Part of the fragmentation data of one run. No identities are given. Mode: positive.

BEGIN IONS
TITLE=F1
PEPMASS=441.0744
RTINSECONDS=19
80.948 100
203.053 31
261.012 30
82.945 25
219.020 9
225.020 8
164.995 6
263.005 6
152.057 6
244.081 5
104.991 4
END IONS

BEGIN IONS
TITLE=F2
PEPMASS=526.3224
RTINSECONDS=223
211.146 100
203.104 89
183.151 40
324.228 40
END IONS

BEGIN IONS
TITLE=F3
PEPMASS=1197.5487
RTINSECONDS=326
410.206 100
245.128 31
411.208 21
782.382 20
557.277 19
313.157 17
217.133 15
516.196 10
412.214 9
630.288 9
629.274 8
410.153 7
783.387 7
246.133 6
558.279 6
373.183 5
617.298 5
218.137 4
725.378 4
945.449 4
820.391 4
389.181 4
END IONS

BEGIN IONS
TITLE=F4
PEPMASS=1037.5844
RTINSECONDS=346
229.155 100
525.304 19
230.159 15
735.439 14
412.220 11
753.464 11
998.497 10
697.358 9
963.594 8
342.239 8
736.433 7
269.124 7
382.206 6
923.505 5
622.350 5
1037.587 5
280.168 5
866.967 5
796.427 5
495.287 5
810.442 5
623.364 5
924.503 4
754.448 4
755.446 4
END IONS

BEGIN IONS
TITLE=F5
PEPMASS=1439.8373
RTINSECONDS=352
1439.836 100
1111.577 85
439.291 70
697.350 56
1382.802 50
998.500 48
810.431 47
1382.305 46
1112.569 36
1381.811 35
324.230 34
811.437 30
269.126 28
1282.275 26
796.441 25
382.213 24
1383.311 24
1325.761 23
1032.651 22
1094.569 22
440.296 21
495.291 21
999.493 19
1282.759 19
1326.265 18
698.358 17
211.144 17
1281.771 17
END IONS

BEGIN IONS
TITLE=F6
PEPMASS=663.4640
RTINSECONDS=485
663.467 100
622.026 12
END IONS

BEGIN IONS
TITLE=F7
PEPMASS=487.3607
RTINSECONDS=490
487.362 100
487.275 4
END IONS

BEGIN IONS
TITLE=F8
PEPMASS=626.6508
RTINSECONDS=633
623.031 100
624.033 62
541.007 13
625.035 6
478.995 6
559.019 5
622.033 5
542.012 4
540.011 3
394.972 3
190.903 3
456.996 3
622.927 3
560.029 3
477.991 3
352.946 2
476.993 2
623.953 2
END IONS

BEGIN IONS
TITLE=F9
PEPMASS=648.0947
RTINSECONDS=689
648.103 100
632.086 6
632.408 5
END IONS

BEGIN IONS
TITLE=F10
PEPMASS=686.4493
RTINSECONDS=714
686.449 100
670.781 10
683.446 9
671.120 5
135.002 4
533.325 3
END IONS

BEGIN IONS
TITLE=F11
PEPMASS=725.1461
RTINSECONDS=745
725.148 100
685.442 8
709.484 6
158.963 5
END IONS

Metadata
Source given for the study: food metagenome
Mass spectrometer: maXis
Study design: A test dataset of diverse food samples (plant, meat, dairy, fish, processed foods) analysed by untargeted LC-MS/MS for a food ontology and metabolomics workshop. Each run is a different food item; no experimental intervention is designed.
Preparation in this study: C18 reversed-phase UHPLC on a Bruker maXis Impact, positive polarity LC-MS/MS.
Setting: food
Method: maXis Impact C18 RP-UHPLC positive mode
Material: egg white, raw
Dataset: GFOP CMI workshop test data
